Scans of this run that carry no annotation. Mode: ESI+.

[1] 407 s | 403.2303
Product m/z	rel. int.
271.1679	3
273.1197	6
283.2740	19
284.3137	7
329.2179	100
343.2047	6
345.2683	4
359.3969	3
361.2576	9
368.3513	2
375.2867	4
384.3371	4
385.3363	36
386.2610	15

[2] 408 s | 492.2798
Product m/z	rel. int.
111.1415	14
113.0206	12
123.0605	17
157.1824	13
362.1944	25
392.7302	32
404.2837	13
432.3347	22
456.3187	12
457.2881	34
473.4152	38
474.3584	100
475.2317	76
483.9450	20

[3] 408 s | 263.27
Product m/z	rel. int.
104.9923	11
109.1016	3
121.1014	3
123.0806	5
132.1385	100
137.0963	4
203.1072	4
217.1224	4
217.1591	3
227.1432	3
245.1174	5
245.1540	11
245.1904	5
245.2266	5

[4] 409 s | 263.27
Product m/z	rel. int.
123.0890	3
132.1505	100
203.1227	3
205.1210	4
217.1714	5
221.1004	3
227.2159	3
245.1860	37

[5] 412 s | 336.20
Product m/z	rel. int.
101.0922	12
115.0895	7
123.1384	12
131.0477	7
222.1836	7
248.2593	8
276.1743	19
277.1798	8
278.1782	11
290.2554	7
300.2902	10
301.1362	14
318.2416	100
319.2434	49

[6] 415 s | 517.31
Product m/z	rel. int.
255.1089	11
311.2239	11
329.2306	9
387.2080	17
429.3914	15
443.3900	11
457.2359	21
459.3902	25
471.2986	9
481.3661	14
482.3392	15
499.3596	100
500.3129	51
508.9378	9

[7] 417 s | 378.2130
Product m/z	rel. int.
99.0562	53
101.1008	27
111.1413	18
113.1033	35
115.1527	39
123.1020	26
141.1282	34
157.0542	37
171.1011	17
248.1261	25
343.2191	27
359.3556	26
360.3091	100
361.1511	83

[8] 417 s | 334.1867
Product m/z	rel. int.
97.0694	25
99.1189	21
101.0173	31
109.0108	20
112.9782	24
115.0838	23
149.0345	22
157.1049	18
169.1424	42
171.1643	23
215.0850	32
299.1298	23
316.1644	88
317.1194	100

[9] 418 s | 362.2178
Product m/z	rel. int.
99.1166	16
101.0952	11
113.1408	16
123.1247	8
132.1523	8
141.1194	7
157.1022	10
181.1826	7
260.2393	10
302.1358	7
327.2846	11
343.3546	6
344.4182	38
345.2010	100

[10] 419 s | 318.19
Product m/z	rel. int.
97.0535	12
99.0625	23
101.1147	6
109.0956	7
113.0376	6
115.0801	8
127.1315	5
155.1363	5
157.0585	38
169.1792	11
243.1414	8
283.0636	10
300.3320	13
301.1420	100

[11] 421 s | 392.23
Product m/z	rel. int.
97.0941	13
99.0057	24
111.0818	14
113.0803	19
123.0829	14
149.0003	20
157.0583	21
262.1104	15
280.1765	21
329.2338	14
357.1904	27
373.4226	26
374.3024	100
375.2020	95

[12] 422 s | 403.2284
Product m/z	rel. int.
269.1233	3
273.1079	7
283.2510	25
284.2519	8
329.0757	100
343.0316	5
345.2490	4
357.2967	4
361.2319	11
367.3008	4
375.3467	3
384.3595	6
385.2860	36
386.2015	17

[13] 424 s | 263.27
Product m/z	rel. int.
104.9924	12
109.1013	3
123.0806	5
123.1169	3
132.1386	100
137.0963	4
203.1077	4
205.0857	3
217.1223	4
217.1597	4
245.1174	5
245.1541	10
245.1902	4
245.2272	5

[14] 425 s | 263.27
Product m/z	rel. int.
123.1186	2
132.1182	100
146.1620	3
167.1552	2
203.1678	3
205.1933	4
217.2194	4
221.2263	2
227.2287	3
235.2899	2
245.1865	31
246.0872	2

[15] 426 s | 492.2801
Product m/z	rel. int.
113.1217	12
123.1349	15
137.1567	10
157.0749	16
362.2632	28
403.4342	13
429.3928	10
432.2757	33
446.4534	10
457.2725	25
473.4054	44
474.3770	100
475.3479	83
483.6943	35

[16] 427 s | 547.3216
Product m/z	rel. int.
417.2269	11
447.3658	5
459.3897	12
485.5181	4
487.3026	14
489.3232	11
501.4608	6
503.5441	5
511.4272	6
512.4479	9
528.6467	13
529.5052	100
530.4197	60
538.7621	11

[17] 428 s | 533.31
Product m/z	rel. int.
343.2392	8
403.3043	17
433.3979	9
445.2311	13
459.2573	9
473.3980	26
475.2905	15
487.4764	10
497.4910	10
498.3031	11
514.5962	10
515.4020	100
516.3550	36
524.9008	69

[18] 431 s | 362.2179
Product m/z	rel. int.
97.0536	10
101.0593	8
113.0396	10
115.1246	8
123.1541	8
132.1591	6
151.1657	5
157.1552	10
260.2264	6
302.2976	7
326.3527	5
327.2854	10
344.2486	30
345.1763	100

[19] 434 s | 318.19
Product m/z	rel. int.
97.0916	16
99.0697	20
101.0542	7
109.0787	5
113.0469	7
115.0972	7
125.0753	5
127.0802	5
155.1699	5
157.0483	35
169.1618	10
243.1167	8
283.0901	11
301.1717	100

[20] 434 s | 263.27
Product m/z	rel. int.
104.9923	12
109.1012	3
121.1013	3
123.0807	4
132.1386	100
137.0967	3
203.1071	5
205.0857	3
217.1227	4
217.1590	5
245.1174	6
245.1540	10
245.1905	4
245.2265	5

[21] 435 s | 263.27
Product m/z	rel. int.
123.0831	2
132.1181	100
146.1403	3
203.2440	3
205.1878	3
217.1579	3
227.2361	2
245.1725	29

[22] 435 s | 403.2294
Product m/z	rel. int.
95.0851	3
109.1011	3
121.1016	3
123.0802	5
123.1173	6
129.0181	9
139.0024	3
185.0816	9
255.1207	4
283.2637	100
284.2671	25
384.2289	11
385.2331	5
385.3096	3

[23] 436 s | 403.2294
Product m/z	rel. int.
255.2026	4
271.1337	3
273.0068	6
283.2616	39
284.2631	12
329.1287	100
343.1830	8
345.3232	4
357.4261	4
361.2209	12
367.2873	5
384.3926	9
385.3038	37
386.2163	15

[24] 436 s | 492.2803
Product m/z	rel. int.
111.0873	12
113.1026	10
123.1059	16
157.0590	19
248.1197	10
362.2637	31
404.2436	12
432.2673	27
457.2633	20
473.4253	45
474.3447	100
475.3232	87
483.1508	12
483.8115	30

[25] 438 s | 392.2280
Product m/z	rel. int.
97.0828	13
99.0308	19
113.0739	25
149.1010	21
150.0463	14
156.9894	15
279.1579	13
280.1562	14
332.3363	12
356.3661	10
357.2296	26
373.3647	18
374.2782	100
375.2336	79

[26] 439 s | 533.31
Product m/z	rel. int.
403.2094	17
419.3035	8
433.2152	13
445.3976	15
459.1750	11
471.3229	8
473.2715	22
475.1777	25
497.3155	16
498.3466	13
514.4987	10
515.3945	100
516.2651	49
524.8207	82

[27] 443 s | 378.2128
Product m/z	rel. int.
95.1267	16
99.0518	55
101.0646	21
113.1249	19
115.0668	38
123.1209	15
157.0188	51
191.0370	16
248.0861	36
318.3575	16
343.2469	27
359.3940	30
360.3340	100
361.2866	64

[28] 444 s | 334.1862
Product m/z	rel. int.
97.0592	31
99.1175	13
101.1123	17
113.1214	17
115.0625	21
123.1301	13
149.1151	14
157.0685	20
169.1091	25
171.0832	23
214.9723	15
299.2144	21
316.2185	55
317.2148	100

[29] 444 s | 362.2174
Product m/z	rel. int.
97.1150	12
99.0503	24
101.1374	10
111.1310	8
113.1280	20
115.1133	9
132.0868	9
157.1193	16
260.1840	8
302.1838	9
327.2632	9
343.3745	11
344.3499	33
345.2388	100

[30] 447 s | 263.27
Product m/z	rel. int.
104.9923	12
109.1013	3
123.0805	4
132.1385	100
137.0963	3
203.1069	4
205.1228	2
217.1223	3
217.1591	3
221.1175	3
245.1176	6
245.1541	9
245.1907	4
245.2267	5

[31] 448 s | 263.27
Product m/z	rel. int.
132.1307	100
146.1488	3
203.1437	3
205.2094	2
217.2243	3
221.1809	2
245.1837	27

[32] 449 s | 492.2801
Product m/z	rel. int.
113.0826	14
123.0824	18
157.0554	19
362.3218	36
403.3759	20
404.3319	13
425.3722	14
429.3520	14
432.3644	36
456.5405	20
457.3560	20
473.3953	46
474.3453	100
475.3022	92

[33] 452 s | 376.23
Product m/z	rel. int.
97.0193	11
99.0031	36
111.1448	8
113.0096	13
115.0644	8
157.0402	59
169.1288	9
256.3174	6
299.1597	10
316.2105	11
340.3537	6
341.1771	39
358.4424	41
359.2007	100

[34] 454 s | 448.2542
Product m/z	rel. int.
99.0581	24
109.1495	13
115.0337	18
123.1184	16
141.0858	22
157.1611	14
169.0984	34
290.2308	18
318.2155	35
371.2442	15
413.2382	34
431.2596	100
432.0656	14
439.5120	16

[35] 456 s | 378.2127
Product m/z	rel. int.
97.1076	43
99.1327	62
113.1492	44
115.0825	39
123.0798	34
141.1737	22
157.1320	49
195.2141	32
248.0786	34
318.3373	30
343.1731	21
359.4156	25
360.3386	100
361.2207	93

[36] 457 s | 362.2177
Product m/z	rel. int.
97.0692	18
99.0436	18
101.0761	9
111.0226	12
113.1221	14
115.0457	9
133.1512	5
157.0803	10
181.1431	6
243.1870	5
302.2413	7
327.1530	17
344.2695	30
345.1818	100

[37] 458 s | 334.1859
Product m/z	rel. int.
97.0748	33
99.0701	15
101.0899	26
109.0981	15
113.1445	23
149.1827	17
157.0841	15
167.1424	21
169.1209	17
171.1674	17
215.2004	25
299.2414	27
316.2578	54
317.1920	100

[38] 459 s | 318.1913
Product m/z	rel. int.
95.1047	5
97.0821	15
99.0873	19
101.0983	8
109.1369	5
113.0928	6
115.1496	7
123.1472	5
127.1122	5
157.0176	35
169.1004	10
243.0459	6
283.1623	10
301.1725	100

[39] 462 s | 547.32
Product m/z	rel. int.
417.3560	16
459.3432	13
471.3917	5
473.2527	5
487.2803	17
489.3245	11
501.4661	7
503.2384	10
511.3762	9
512.3635	13
528.4215	8
529.3980	100
530.3608	57
538.6648	7

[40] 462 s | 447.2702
Product m/z	rel. int.
99.0482	19
109.0123	13
123.0331	13
141.1174	25
157.0214	18
169.0457	27
290.1773	15
318.2664	27
412.0866	13
413.2789	34
429.4431	24
430.4005	54
431.2425	100
439.8634	13

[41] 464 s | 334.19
Product m/z	rel. int.
97.0812	17
113.0540	14
115.1411	11
131.0477	11
157.1111	9
167.0927	11
169.1654	14
171.1654	21
215.1774	20
274.0833	11
276.3089	7
299.2284	7
316.2720	40
317.2368	100

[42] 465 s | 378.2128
Product m/z	rel. int.
97.0495	25
99.0065	50
101.0503	18
113.1357	20
115.0986	41
123.0326	25
141.0980	24
157.1235	42
195.1210	25
248.1664	23
317.9468	25
343.3094	22
360.3498	100
361.2847	79

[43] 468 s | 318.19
Product m/z	rel. int.
97.1028	12
99.0720	24
101.1350	7
113.1064	8
115.0771	8
125.1082	5
127.1244	7
157.0656	37
165.1344	5
169.0989	11
183.2202	6
243.1613	8
283.0668	13
301.1827	100

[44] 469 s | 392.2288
Product m/z	rel. int.
97.0485	13
99.0414	16
113.0468	19
148.9813	19
157.1500	20
262.1060	11
279.1416	12
280.1939	26
332.1262	16
334.2820	11
357.2327	32
373.2448	16
374.2499	70
375.1593	100

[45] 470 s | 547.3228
Product m/z	rel. int.
269.1569	4
361.2631	4
417.1900	14
459.3222	9
473.3677	5
487.1495	14
489.3241	8
501.4150	6
503.4080	6
511.4087	7
512.3079	6
529.2571	66
530.2740	45
547.3247	100

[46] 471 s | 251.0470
Product m/z	rel. int.
109.1503	6
117.0969	6
123.1103	25
163.0888	8
175.0508	16
187.1932	7
191.1096	19
193.0968	20
195.1588	7
205.1724	13
209.1224	34
215.1418	18
232.1772	6
233.1369	100

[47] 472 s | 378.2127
Product m/z	rel. int.
99.0730	55
113.1439	28
115.1032	39
123.1585	20
141.0551	17
157.0686	50
195.0074	36
196.0858	15
248.1645	32
318.2336	25
343.2456	19
359.3915	20
360.2651	100
361.2451	98

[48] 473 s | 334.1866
Product m/z	rel. int.
97.1234	31
99.0876	19
113.1030	24
115.1173	14
149.1407	18
157.2011	15
167.1190	14
169.1625	30
171.0908	30
215.1528	14
274.1640	14
299.2356	19
316.1523	76
317.2064	100

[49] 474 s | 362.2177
Product m/z	rel. int.
95.0691	6
97.0740	10
113.1512	10
123.1407	8
157.1226	14
259.2109	6
260.2075	5
288.2581	6
302.2607	6
304.1461	6
327.3165	13
343.3341	8
344.3777	37
345.2239	100

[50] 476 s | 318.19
Product m/z	rel. int.
95.1250	4
97.0830	11
99.0634	16
101.1246	6
109.1306	6
113.0969	6
125.1386	5
141.1882	3
157.0631	33
165.1187	4
169.0980	8
243.1392	7
283.1638	10
301.0651	100

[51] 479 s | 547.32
Product m/z	rel. int.
417.3158	21
459.4466	15
473.3712	7
485.4523	6
486.7987	8
487.4848	12
489.3065	14
503.2804	12
511.3371	11
512.4117	16
528.5977	14
529.4962	100
530.3856	54
538.7325	9

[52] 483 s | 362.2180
Product m/z	rel. int.
97.0574	13
99.0362	19
101.1008	10
113.0833	13
115.0898	8
123.0349	9
157.0803	8
285.1810	7
302.2694	8
326.1400	7
327.1258	12
343.2465	8
344.2966	36
345.1729	100

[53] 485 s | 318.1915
Product m/z	rel. int.
95.0854	7
97.0646	45
99.0439	100
101.0596	15
109.0647	6
113.0598	11
115.0753	35
123.0806	8
125.0601	5
141.0910	10
157.0860	43
169.0860	6
203.0914	5
318.1885	10

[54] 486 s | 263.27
Product m/z	rel. int.
104.9923	12
109.1012	3
123.0805	4
123.1168	3
132.1385	100
137.0964	3
175.1116	2
203.1068	5
217.1225	3
217.1593	4
245.1177	5
245.1544	9
245.1900	3
245.2266	5

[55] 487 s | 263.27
Product m/z	rel. int.
132.1314	100
146.1557	3
203.1091	3
205.1542	2
217.1570	3
221.1300	2
227.1306	2
245.1913	26

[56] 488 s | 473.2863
Product m/z	rel. int.
109.1014	56
123.0417	100
123.0803	59
123.1164	50
137.0573	60
181.0839	73
197.0783	81
209.0779	58
211.0955	59
255.1212	88
267.1203	87
269.1362	57
341.1592	77
417.2243	44

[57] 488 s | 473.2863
Product m/z	rel. int.
269.1656	10
341.0805	11
343.1471	22
385.1860	17
399.2729	11
413.2154	20
415.2835	19
427.4081	14
437.4982	12
438.3167	16
454.4413	14
455.3696	100
456.2838	55
464.7982	10

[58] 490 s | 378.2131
Product m/z	rel. int.
97.0829	34
99.0751	52
115.1516	33
123.1357	18
141.1529	24
155.1301	13
157.0827	53
195.1282	17
231.1682	15
248.2105	42
318.0660	28
343.3363	22
360.3260	90
361.1670	100

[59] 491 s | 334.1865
Product m/z	rel. int.
99.1184	20
101.0875	24
113.1284	13
149.1216	21
157.0813	26
167.1894	8
169.0552	21
171.1326	24
204.1669	10
257.2166	11
274.1710	8
299.2119	18
316.3084	59
317.1941	100

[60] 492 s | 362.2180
Product m/z	rel. int.
97.0785	14
99.0318	17
101.0673	9
111.1115	8
113.1450	12
115.1054	7
132.1451	6
157.0856	11
232.2470	5
302.1298	9
327.3215	8
343.3353	5
344.3416	32
345.1726	100

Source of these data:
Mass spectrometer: LTQ Velos ETD
Run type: blank
Method: LC-MS/MS lipidomics positive mode
Dataset: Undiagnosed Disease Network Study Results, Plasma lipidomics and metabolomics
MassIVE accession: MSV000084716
